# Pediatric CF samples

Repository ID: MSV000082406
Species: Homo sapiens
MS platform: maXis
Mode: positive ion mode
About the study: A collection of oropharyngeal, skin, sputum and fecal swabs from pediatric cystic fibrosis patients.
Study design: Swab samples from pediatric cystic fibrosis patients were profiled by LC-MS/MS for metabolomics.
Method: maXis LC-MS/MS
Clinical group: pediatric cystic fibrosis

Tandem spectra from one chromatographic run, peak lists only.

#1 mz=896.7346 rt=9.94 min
# Ion m/z  Relative intensity
177.1112  14
271.2661  9
283.2599  100
284.2659  39
309.2426  10
491.3754  8
493.0916  9
893.5748  10
894.7072  9
896.7325  44

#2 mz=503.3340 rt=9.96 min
# Ion m/z  Relative intensity
143.1089  7
154.0254  6
159.0818  6
191.1436  7
209.1585  6
223.1293  15
231.2072  5
375.2113  10
501.3750  9
503.3343  100

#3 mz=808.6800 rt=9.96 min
# Ion m/z  Relative intensity
117.0902  5
125.1327  4
133.0853  8
283.2636  100
284.2669  17
309.2408  13
337.0992  6
505.3346  6
804.5598  5
808.6836  18

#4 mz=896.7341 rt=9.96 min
# Ion m/z  Relative intensity
133.0854  11
177.1103  16
283.2638  100
283.3098  8
284.2645  32
285.2693  15
371.3142  7
503.3382  8
893.6312  9
896.7381  39

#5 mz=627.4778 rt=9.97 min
# Ion m/z  Relative intensity
141.1272  13
151.1060  9
195.1290  12
209.1224  15
227.1289  10
343.2253  9
355.0648  8
441.3220  8
625.4833  29
627.4796  100

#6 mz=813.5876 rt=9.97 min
# Ion m/z  Relative intensity
117.0919  81
175.1330  94
186.1264  60
291.2159  80
505.3357  52
809.5929  50
809.6757  77
810.6039  50
811.5408  100
811.6029  81

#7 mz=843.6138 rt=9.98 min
# Ion m/z  Relative intensity
133.0832  8
185.1506  14
215.1441  9
439.0949  10
503.3324  14
533.3797  30
613.4113  8
840.5808  8
841.6005  44
843.6088  100

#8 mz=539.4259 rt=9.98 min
# Ion m/z  Relative intensity
107.0849  6
111.0836  6
113.0949  7
140.0709  7
151.0798  6
185.1172  6
258.1881  5
282.2753  6
325.2206  7
539.4290  100

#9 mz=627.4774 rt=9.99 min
# Ion m/z  Relative intensity
105.0712  17
109.1020  15
123.1163  13
183.0972  13
261.1316  15
453.3624  15
624.9328  13
625.4518  18
625.5174  25
627.4806  100

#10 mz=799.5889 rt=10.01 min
# Ion m/z  Relative intensity
185.1546  19
337.1039  10
365.1394  10
457.3249  14
458.3287  9
501.3356  17
502.3415  11
797.4830  8
797.5809  59
799.5862  100

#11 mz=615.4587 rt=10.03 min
# Ion m/z  Relative intensity
153.0890  18
183.1362  15
283.2574  18
295.2241  14
319.2209  100
337.2325  14
361.1928  15
411.3563  16
613.4671  65
615.4609  91

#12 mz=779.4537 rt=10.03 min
# Ion m/z  Relative intensity
175.1336  17
183.0934  11
233.1705  11
283.1736  10
323.2581  28
337.1010  17
365.1313  19
465.3873  10
776.5299  11
779.4542  100

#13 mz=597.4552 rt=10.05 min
# Ion m/z  Relative intensity
133.0918  6
135.0840  5
157.1218  5
205.1624  6
286.2192  7
405.3529  11
423.3594  100
424.3666  23
595.4382  9
597.4620  29

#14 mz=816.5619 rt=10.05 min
# Ion m/z  Relative intensity
157.1200  45
186.1214  70
233.1724  57
389.2521  52
447.2873  44
813.0866  45
813.5840  79
813.6395  75
814.6425  69
816.5598  100

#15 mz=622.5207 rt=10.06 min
# Ion m/z  Relative intensity
100.1146  13
113.0593  24
197.0765  22
211.1683  100
339.2465  13
445.3464  13
619.4472  66
620.4420  55
620.4916  31
620.5405  14

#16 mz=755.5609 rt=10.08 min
# Ion m/z  Relative intensity
184.0731  11
185.1525  15
337.0999  12
338.1053  8
457.3100  35
458.3164  12
752.5308  8
753.5492  46
753.6081  24
755.5621  100

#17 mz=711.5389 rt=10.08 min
# Ion m/z  Relative intensity
163.0777  9
211.1688  9
262.2510  20
397.2683  8
413.2823  65
414.2924  20
707.4748  8
708.5806  8
709.5223  56
711.5363  100

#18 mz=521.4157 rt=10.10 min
# Ion m/z  Relative intensity
171.1349  19
172.1400  17
189.1239  9
319.2247  16
320.2244  8
465.6976  9
518.3831  10
519.3956  53
519.4512  9
521.4115  100

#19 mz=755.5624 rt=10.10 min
# Ion m/z  Relative intensity
133.0875  8
184.0728  20
185.1514  39
211.1677  15
337.1068  10
457.3154  24
751.5513  9
753.4797  13
753.5428  38
755.5625  100

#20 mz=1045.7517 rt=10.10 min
# Ion m/z  Relative intensity
115.0767  24
117.0918  16
157.1225  19
175.1365  18
233.1701  41
270.7078  16
1042.7760  30
1043.2867  37
1043.7827  52
1045.7573  100

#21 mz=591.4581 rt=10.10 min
# Ion m/z  Relative intensity
181.1543  14
195.0956  25
199.1674  19
283.2579  17
319.2270  13
335.1818  15
335.2178  30
588.4275  12
589.4357  100
591.4498  96

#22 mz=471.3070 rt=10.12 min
# Ion m/z  Relative intensity
89.0514  7
120.0861  6
134.9823  7
189.1590  6
206.2002  5
217.1229  6
256.0774  5
419.3674  5
469.3559  10
471.3017  100

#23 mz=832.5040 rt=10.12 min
# Ion m/z  Relative intensity
279.0913  25
309.2798  100
435.1954  24
481.2052  44
537.2704  92
538.2745  19
639.3337  64
640.3434  30
829.6322  32
830.6190  21

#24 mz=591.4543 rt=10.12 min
# Ion m/z  Relative intensity
95.0870  10
120.0930  10
147.1244  12
195.1046  11
283.2604  13
293.2108  9
335.2157  20
337.2203  11
589.4388  100
591.4537  92

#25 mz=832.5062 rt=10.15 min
# Ion m/z  Relative intensity
309.2772  100
367.0266  24
481.2083  41
519.4056  16
537.2678  55
538.2773  17
639.3377  52
640.3378  21
829.6223  31
830.6382  25

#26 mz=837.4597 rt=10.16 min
# Ion m/z  Relative intensity
117.0894  4
175.1329  5
309.2780  17
310.2823  6
337.2404  3
679.4511  3
781.3906  4
834.7079  4
835.4788  16
837.4611  100

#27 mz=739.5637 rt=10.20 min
# Ion m/z  Relative intensity
171.1378  8
227.1919  6
239.1424  5
283.2620  7
307.2621  8
325.2754  11
481.3517  7
736.5343  14
737.5524  29
739.5636  100

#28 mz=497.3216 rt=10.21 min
# Ion m/z  Relative intensity
81.0726  14
125.1305  11
132.0831  11
147.1182  9
149.0944  16
155.1060  10
185.8795  9
191.1401  9
495.3989  14
497.3257  100

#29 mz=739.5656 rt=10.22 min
# Ion m/z  Relative intensity
134.0863  5
195.1023  5
221.1132  5
323.2581  9
325.2011  6
325.2708  18
387.1833  6
736.5278  12
737.5485  30
739.5703  100

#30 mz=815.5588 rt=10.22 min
# Ion m/z  Relative intensity
175.1302  30
293.2096  45
355.0287  33
365.1353  43
411.0934  39
541.2259  42
727.4202  37
811.6084  26
813.6320  100
815.5618  76

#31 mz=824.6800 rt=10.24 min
# Ion m/z  Relative intensity
133.0856  51
271.2685  27
307.2594  52
308.2626  24
323.2579  31
325.2722  100
327.1956  26
365.1375  25
509.4044  81
824.6812  31

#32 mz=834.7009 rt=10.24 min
# Ion m/z  Relative intensity
175.1365  9
233.1727  13
309.2754  100
310.2802  36
311.2894  9
337.1017  11
367.0297  13
830.6410  10
832.6047  10
834.6904  13

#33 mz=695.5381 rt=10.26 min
# Ion m/z  Relative intensity
123.0812  5
193.1184  4
215.1384  4
234.1658  4
307.2622  7
317.2085  4
325.2707  5
692.5036  13
693.5273  33
695.5428  100

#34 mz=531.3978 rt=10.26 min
# Ion m/z  Relative intensity
103.0610  5
142.9380  5
261.1446  4
275.1604  100
276.1662  13
529.3838  10
531.3951  30

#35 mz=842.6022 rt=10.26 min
# Ion m/z  Relative intensity
157.1213  66
175.1304  90
233.1738  45
273.1851  39
447.2866  45
563.3718  36
795.5410  36
839.6578  74
840.6469  41
842.5981  100

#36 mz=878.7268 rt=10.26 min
# Ion m/z  Relative intensity
133.0874  7
133.1012  7
309.2787  100
310.2807  18
451.0559  5
554.3716  5
808.5928  6
874.6567  5
875.6572  10
878.7319  34

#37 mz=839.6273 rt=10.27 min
# Ion m/z  Relative intensity
117.0896  83
157.1227  38
175.1331  79
233.1744  100
291.2154  39
349.2559  34
447.2886  38
505.3356  31
679.4564  30
837.4634  72

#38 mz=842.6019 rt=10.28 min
# Ion m/z  Relative intensity
117.0908  61
175.1324  100
186.1248  38
215.1460  36
233.1732  77
291.2188  45
679.4632  42
839.6529  73
840.6618  45
842.6016  57

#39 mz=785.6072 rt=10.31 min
# Ion m/z  Relative intensity
184.0699  32
185.0750  6
309.2760  6
325.2709  7
337.1017  8
471.3032  7
782.5842  7
783.5321  27
783.5958  66
785.6038  100

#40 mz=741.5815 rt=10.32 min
# Ion m/z  Relative intensity
237.1448  4
260.2358  11
337.1037  7
397.3917  5
416.2563  5
671.4823  5
738.5299  6
738.5598  4
739.5669  67
741.5826  100

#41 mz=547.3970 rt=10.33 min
# Ion m/z  Relative intensity
112.1197  6
149.0982  10
275.1376  5
277.1726  6
283.2592  11
290.1827  6
389.2971  6
545.3714  11
545.4092  7
547.3947  100

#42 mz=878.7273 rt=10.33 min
# Ion m/z  Relative intensity
177.1244  5
309.2768  100
310.2462  5
310.2809  25
563.3862  5
844.5745  5
874.6008  5
874.6538  6
875.6722  9
878.7280  41

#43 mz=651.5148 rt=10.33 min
# Ion m/z  Relative intensity
233.1095  7
239.1614  5
326.2766  4
337.1030  100
338.1074  9
411.3531  5
648.5016  6
649.5012  25
651.5190  99

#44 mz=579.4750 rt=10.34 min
# Ion m/z  Relative intensity
185.1527  100
186.1588  21
199.1702  26
264.2752  14
295.2063  37
319.1837  32
320.1905  16
576.4258  15
576.5089  16
577.4358  39

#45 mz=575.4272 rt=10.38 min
# Ion m/z  Relative intensity
185.1552  19
199.1690  8
295.1996  7
301.1746  6
317.1693  28
318.1717  6
319.1877  99
320.1878  14
573.4088  25
575.4243  100

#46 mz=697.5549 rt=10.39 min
# Ion m/z  Relative intensity
262.2511  22
279.1573  4
284.1543  4
397.2866  4
414.2827  6
519.5067  4
663.4363  4
695.5431  84
697.5589  100

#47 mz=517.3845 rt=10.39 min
# Ion m/z  Relative intensity
91.0581  5
119.0871  4
154.1299  6
159.1170  11
233.1129  100
235.1290  29
515.3326  5
515.3612  6
515.3985  8
517.3860  50

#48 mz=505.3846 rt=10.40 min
# Ion m/z  Relative intensity
85.1056  5
112.0823  4
123.0438  4
183.1317  5
231.1752  4
449.1674  5
503.2879  5
503.3749  6
503.4463  7
505.3827  100

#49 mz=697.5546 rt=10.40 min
# Ion m/z  Relative intensity
133.0903  5
262.2526  16
263.2542  8
518.4945  6
680.5357  4
695.5450  93
695.6392  4
697.5574  100

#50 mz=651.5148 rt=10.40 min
# Ion m/z  Relative intensity
133.0990  4
227.1976  4
337.1040  92
338.1074  17
339.1052  5
356.2819  5
648.4709  4
649.4470  6
649.4984  23
651.5158  100

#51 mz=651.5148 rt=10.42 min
# Ion m/z  Relative intensity
325.2704  7
337.1039  97
338.1046  32
615.4066  4
648.4933  9
649.5011  27
651.5144  100

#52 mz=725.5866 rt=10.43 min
# Ion m/z  Relative intensity
117.0917  7
199.1664  25
283.2627  13
293.2084  10
447.2956  14
496.3254  8
505.3289  8
679.4532  10
723.5810  13
725.5859  100

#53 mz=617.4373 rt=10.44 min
# Ion m/z  Relative intensity
269.2447  7
283.2632  4
311.2931  10
331.1509  7
333.1639  21
335.1807  5
361.1978  5
615.4052  14
615.4491  8
617.4361  100

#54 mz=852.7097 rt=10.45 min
# Ion m/z  Relative intensity
177.1158  6
221.1394  4
283.2612  100
284.2648  21
307.2230  4
849.5862  6
849.6783  5
850.5626  5
850.6880  8
852.7155  33

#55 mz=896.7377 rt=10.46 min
# Ion m/z  Relative intensity
117.0903  6
179.1070  5
210.1552  6
227.2402  8
271.2640  5
283.2635  100
284.2644  39
327.2642  7
554.3662  6
896.7435  32

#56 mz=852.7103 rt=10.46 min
# Ion m/z  Relative intensity
133.0867  5
183.2077  8
239.1422  6
283.1715  5
283.2629  100
284.2640  17
849.6027  4
849.6806  10
850.6924  9
852.7085  19

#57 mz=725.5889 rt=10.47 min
# Ion m/z  Relative intensity
117.0915  11
199.1704  60
283.2673  13
284.2696  15
447.3025  15
505.3423  12
563.3866  13
621.4103  14
723.5052  12
725.5890  100

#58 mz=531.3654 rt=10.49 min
# Ion m/z  Relative intensity
123.0427  9
167.0629  8
183.1390  8
185.1483  19
199.1685  20
203.1478  8
247.1277  15
275.1608  8
529.3753  12
531.3663  100

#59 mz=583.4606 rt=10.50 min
# Ion m/z  Relative intensity
97.1024  10
153.0852  10
183.1019  10
195.1006  13
317.1730  15
423.3586  29
424.3627  15
581.4197  9
581.4869  9
583.4527  100

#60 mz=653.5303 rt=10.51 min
# Ion m/z  Relative intensity
165.0929  3
337.1033  48
338.1063  4
353.2683  3
399.2212  3
638.6102  4
650.4904  5
651.5139  65
653.5310  100

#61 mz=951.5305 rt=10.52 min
# Ion m/z  Relative intensity
293.2109  5
323.2530  8
325.2750  5
947.7083  9
948.6619  5
948.7736  6
949.5685  17
949.6968  10
949.7519  17
951.5305  100

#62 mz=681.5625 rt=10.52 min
# Ion m/z  Relative intensity
199.1676  85
200.1720  10
337.1052  40
338.1067  17
365.1359  100
366.1396  36
678.5346  9
679.5038  18
679.5610  10
681.5566  78

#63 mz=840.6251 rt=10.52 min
# Ion m/z  Relative intensity
117.0911  87
157.1234  34
175.1336  75
215.1402  53
233.1750  100
244.1645  36
273.1812  32
447.2932  71
621.4164  39
795.5445  39

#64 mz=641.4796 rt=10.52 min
# Ion m/z  Relative intensity
95.0851  25
133.1029  24
135.1180  24
153.0931  29
293.2090  100
361.1776  23
411.3630  39
638.4796  27
639.4758  64
639.5204  79

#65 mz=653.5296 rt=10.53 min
# Ion m/z  Relative intensity
282.2824  2
333.2019  2
337.1040  41
338.1052  6
339.1103  3
353.3398  4
495.3597  3
638.6066  3
651.5124  47
653.5308  100

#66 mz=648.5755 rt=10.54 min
# Ion m/z  Relative intensity
151.0968  14
297.2810  11
325.2754  12
337.1032  100
338.1070  14
355.2877  23
356.2858  14
391.2447  14
645.4698  25
646.4707  29

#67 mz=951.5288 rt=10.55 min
# Ion m/z  Relative intensity
123.0793  6
158.9606  7
315.2843  8
652.3503  7
947.7001  9
948.6722  9
949.5451  23
949.6554  9
949.7427  10
951.5215  100

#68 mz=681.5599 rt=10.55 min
# Ion m/z  Relative intensity
199.1684  45
200.1725  11
337.1048  40
338.1118  9
365.1339  100
366.1414  22
367.1451  9
679.4736  15
679.5468  10
681.5590  65

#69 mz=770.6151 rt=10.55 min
# Ion m/z  Relative intensity
155.1067  12
199.1707  51
283.2588  10
293.2092  12
337.1044  14
411.3675  11
767.5788  22
768.5549  15
768.6080  24
770.6165  100

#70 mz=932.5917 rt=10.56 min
# Ion m/z  Relative intensity
395.0229  84
411.0179  37
413.0358  74
467.0773  34
469.0938  98
523.1415  40
525.1578  100
526.1674  26
655.2961  35
711.3582  30

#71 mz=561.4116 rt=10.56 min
# Ion m/z  Relative intensity
111.1184  7
117.0872  5
163.1194  5
165.0869  5
185.1541  5
255.2335  10
491.3667  7
559.3935  15
559.5171  11
561.4088  100

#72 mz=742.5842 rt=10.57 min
# Ion m/z  Relative intensity
309.2773  30
337.0991  13
397.3801  7
412.3717  8
673.4802  7
678.5974  7
738.5922  7
739.5685  39
740.5674  38
742.5836  100

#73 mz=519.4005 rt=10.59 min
# Ion m/z  Relative intensity
123.1188  10
233.1133  28
235.1293  100
236.1315  14
255.2267  9
353.3448  11
471.2926  10
516.3772  14
517.3816  34
519.4027  87

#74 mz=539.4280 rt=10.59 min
# Ion m/z  Relative intensity
109.1071  7
113.0966  6
135.1158  9
155.1022  6
282.2771  10
283.2778  7
354.2664  5
537.4273  7
537.4633  8
539.4265  100

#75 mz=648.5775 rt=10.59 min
# Ion m/z  Relative intensity
151.0968  8
227.1951  11
279.2341  7
281.2448  10
325.2772  8
333.2997  8
337.1042  100
355.2826  17
645.4708  19
646.4723  14

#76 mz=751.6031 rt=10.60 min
# Ion m/z  Relative intensity
297.1708  8
307.2642  18
309.2744  18
311.2932  25
312.2919  10
337.1016  9
748.5304  8
748.6354  12
749.5369  17
751.6038  100

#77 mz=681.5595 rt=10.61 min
# Ion m/z  Relative intensity
199.1681  40
200.1665  11
337.1006  34
365.1330  100
366.1385  17
369.2364  8
678.4826  12
679.4767  10
679.5378  15
681.5618  93

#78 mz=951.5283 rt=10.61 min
# Ion m/z  Relative intensity
293.2057  9
309.2732  10
337.0952  9
578.2615  10
821.4555  9
947.6559  10
948.6692  10
949.5522  71
949.7135  25
951.5299  100

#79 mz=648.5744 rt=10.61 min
# Ion m/z  Relative intensity
151.0962  16
185.1517  13
223.1301  7
227.1982  8
337.1033  100
338.1133  10
355.2802  24
391.2462  8
645.4589  16
646.4730  23

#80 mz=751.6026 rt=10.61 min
# Ion m/z  Relative intensity
183.1015  11
283.2620  11
307.2597  18
309.2755  22
310.2873  15
311.2955  31
312.2950  11
411.3566  8
749.5477  29
751.6008  100

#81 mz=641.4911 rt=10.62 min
# Ion m/z  Relative intensity
151.1171  14
293.2077  48
294.2151  18
325.1966  15
337.0960  19
359.1776  16
387.2112  13
639.4655  30
639.5168  42
641.4927  100

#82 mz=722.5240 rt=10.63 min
# Ion m/z  Relative intensity
115.0722  16
117.0908  19
157.1214  21
175.1313  28
233.1748  45
283.2613  100
284.2660  17
389.2462  16
447.2892  16
720.6339  41

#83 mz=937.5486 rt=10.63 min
# Ion m/z  Relative intensity
177.1153  4
307.2646  15
308.2636  3
315.2897  3
323.2590  3
413.0345  4
469.0970  4
935.5345  16
935.6846  7
937.5431  100

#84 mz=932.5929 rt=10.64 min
# Ion m/z  Relative intensity
395.0211  73
411.0175  17
413.0348  100
469.0945  49
470.0997  23
525.1544  62
526.1586  23
655.2900  26
711.3568  46
929.7139  23

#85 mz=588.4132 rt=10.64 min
# Ion m/z  Relative intensity
117.0927  35
175.1318  22
199.1675  27
307.1894  22
389.2504  36
397.3442  100
398.3471  60
411.3584  39
412.3629  39
447.2896  38

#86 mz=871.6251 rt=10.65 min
# Ion m/z  Relative intensity
115.0747  48
117.0917  67
157.1198  38
175.1316  78
186.1225  65
215.1447  43
233.1745  57
273.1858  48
505.3324  37
871.6320  100

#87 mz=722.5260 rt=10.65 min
# Ion m/z  Relative intensity
117.0905  22
157.1207  14
175.1326  18
186.1232  10
233.1744  16
283.2618  100
284.2674  18
389.2506  11
447.2999  12
720.6296  42

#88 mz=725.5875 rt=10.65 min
# Ion m/z  Relative intensity
186.1234  10
233.1765  13
283.2615  12
389.2487  10
447.2954  11
505.3286  13
563.3793  11
621.4205  10
679.4522  10
725.5906  100

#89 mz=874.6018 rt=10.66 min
# Ion m/z  Relative intensity
175.1305  36
233.1760  34
273.1874  43
561.4108  34
621.4149  38
871.1173  57
871.6230  73
872.1265  78
872.6017  33
874.6073  100

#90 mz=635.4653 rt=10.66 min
# Ion m/z  Relative intensity
199.1676  100
200.1719  14
211.0938  58
227.1973  22
283.2533  12
325.1981  17
617.4518  51
633.4592  48
633.5290  32
635.4709  52

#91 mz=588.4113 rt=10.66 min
# Ion m/z  Relative intensity
199.1676  35
389.2484  21
397.3432  51
398.3470  27
411.3629  100
412.3642  63
447.2917  35
505.3275  36
563.3900  25
585.4519  23

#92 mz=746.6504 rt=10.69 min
# Ion m/z  Relative intensity
307.2598  14
309.2784  100
310.2823  23
311.2934  28
323.2577  6
742.5742  6
743.5369  7
743.5938  6
744.5770  6
746.6528  7

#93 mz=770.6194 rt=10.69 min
# Ion m/z  Relative intensity
133.0877  7
137.1328  8
215.1627  9
283.2610  15
284.2656  14
411.3612  15
767.5987  25
768.5450  13
768.6040  17
770.6188  100

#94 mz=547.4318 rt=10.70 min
# Ion m/z  Relative intensity
133.0998  17
199.1683  100
261.1452  39
263.1591  37
275.1581  23
289.1800  16
291.1939  22
319.2274  50
545.4129  26
547.4363  66

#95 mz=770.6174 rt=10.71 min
# Ion m/z  Relative intensity
199.1668  8
283.2610  14
284.2582  8
285.2701  8
499.3413  6
629.4233  7
767.5293  6
767.5895  31
768.5845  11
770.6180  100

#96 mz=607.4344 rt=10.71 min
# Ion m/z  Relative intensity
183.0964  11
195.1217  14
197.0775  26
227.1996  50
277.1839  15
325.2699  11
571.4351  16
605.4348  61
605.5219  17
607.4381  100

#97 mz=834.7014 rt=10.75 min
# Ion m/z  Relative intensity
117.0908  5
157.1215  6
233.1754  6
309.2767  100
310.2823  23
549.4319  7
621.4166  5
831.6149  6
832.5816  6
834.6987  25

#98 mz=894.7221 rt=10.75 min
# Ion m/z  Relative intensity
133.0844  18
177.1085  12
283.2599  23
307.2617  100
308.2645  43
323.2555  43
351.2866  9
395.3157  9
891.7096  11
894.7310  19

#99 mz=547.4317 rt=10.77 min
# Ion m/z  Relative intensity
199.1694  61
200.1725  15
233.1127  7
290.2133  5
291.1911  31
292.1931  9
319.2208  42
320.2270  12
545.4277  9
547.4335  100

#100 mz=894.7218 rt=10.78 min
# Ion m/z  Relative intensity
283.2640  13
290.2565  6
307.2613  100
308.2637  17
323.2590  24
324.2621  7
333.2769  6
415.2570  6
892.6922  9
894.7135  32

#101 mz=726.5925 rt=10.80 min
# Ion m/z  Relative intensity
117.0930  18
175.1328  21
389.2471  17
438.2876  20
447.2937  29
496.3233  19
621.4158  18
679.4568  20
723.5737  38
726.5899  100

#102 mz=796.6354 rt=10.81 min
# Ion m/z  Relative intensity
227.1374  7
227.1983  7
309.2781  7
310.2784  12
312.2949  10
516.3436  9
793.5468  9
793.6766  7
794.5678  14
796.6345  100

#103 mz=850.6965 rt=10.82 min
# Ion m/z  Relative intensity
177.1142  9
183.2078  9
283.2613  22
307.2617  100
308.2652  23
323.2574  32
324.2602  10
565.4108  9
848.6774  11
850.6930  27

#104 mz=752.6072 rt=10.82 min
# Ion m/z  Relative intensity
177.1334  7
191.1442  7
311.3018  6
411.3620  7
443.2722  9
616.4598  6
749.5361  9
749.6364  9
750.5616  8
752.6064  100

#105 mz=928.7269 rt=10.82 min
# Ion m/z  Relative intensity
133.0844  9
137.0961  7
177.1092  7
219.1245  8
227.1991  100
227.2356  14
228.2058  12
337.1081  7
926.7058  14
928.7294  54

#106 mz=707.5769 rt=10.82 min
# Ion m/z  Relative intensity
227.1988  13
310.2820  9
311.2928  27
313.3018  9
365.1351  84
366.1389  19
704.5131  13
705.4794  10
705.5259  13
707.5770  100

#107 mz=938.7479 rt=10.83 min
# Ion m/z  Relative intensity
133.0884  16
177.1247  12
209.1548  10
307.2608  100
308.2643  28
323.2563  53
351.2903  15
935.6965  17
936.7546  14
938.7436  39

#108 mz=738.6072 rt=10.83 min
# Ion m/z  Relative intensity
133.1001  15
159.1140  9
163.1459  10
227.1999  100
228.2014  12
267.1699  11
281.2416  17
411.3585  12
457.3120  13
736.5359  13

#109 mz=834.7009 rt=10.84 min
# Ion m/z  Relative intensity
175.1302  6
309.2770  100
310.2799  20
389.2497  4
764.5724  6
831.6761  5
834.7037  23

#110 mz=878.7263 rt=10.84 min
# Ion m/z  Relative intensity
175.1304  6
185.1541  5
309.2776  100
310.2816  20
563.4128  6
874.6216  9
875.0948  13
875.6010  6
875.6560  7
878.7208  31

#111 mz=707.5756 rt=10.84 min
# Ion m/z  Relative intensity
307.2615  12
310.2780  8
311.2914  13
343.2191  9
365.1324  84
366.1383  23
704.5156  9
705.5044  22
705.5546  11
707.5768  100

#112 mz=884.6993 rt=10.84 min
# Ion m/z  Relative intensity
133.0899  8
181.1249  9
227.1989  100
228.1983  20
265.1541  9
359.2810  7
573.4144  8
881.6324  8
882.6910  13
884.6938  65

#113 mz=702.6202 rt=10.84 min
# Ion m/z  Relative intensity
264.2659  20
307.2654  13
309.2761  100
310.2823  30
311.2897  29
365.1322  9
387.2508  12
417.2203  14
699.5330  44
700.5396  37

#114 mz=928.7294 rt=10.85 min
# Ion m/z  Relative intensity
226.9518  11
227.2009  100
228.1989  19
284.2693  8
311.3047  9
315.2530  8
421.0674  8
925.6194  9
925.7287  9
928.7261  68

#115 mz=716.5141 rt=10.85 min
# Ion m/z  Relative intensity
117.0916  20
157.1216  11
175.1342  20
233.1703  25
283.2609  100
291.2157  20
307.2621  81
447.2980  11
646.4440  14
713.5537  17

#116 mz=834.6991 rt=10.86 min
# Ion m/z  Relative intensity
133.0878  5
175.1323  6
183.2124  4
309.2776  100
310.2800  21
634.5741  4
764.5552  10
765.5719  6
831.6086  5
834.7075  13

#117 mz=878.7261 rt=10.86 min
# Ion m/z  Relative intensity
133.0844  8
175.1293  14
186.1221  7
309.2778  100
310.2807  29
874.6155  6
875.1046  7
875.6542  9
876.6680  7
878.7245  25

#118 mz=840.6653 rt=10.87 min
# Ion m/z  Relative intensity
117.0917  18
227.2008  29
233.1708  22
365.1378  23
447.2865  14
501.3858  15
737.4988  14
795.5392  16
838.6520  14
840.6677  100
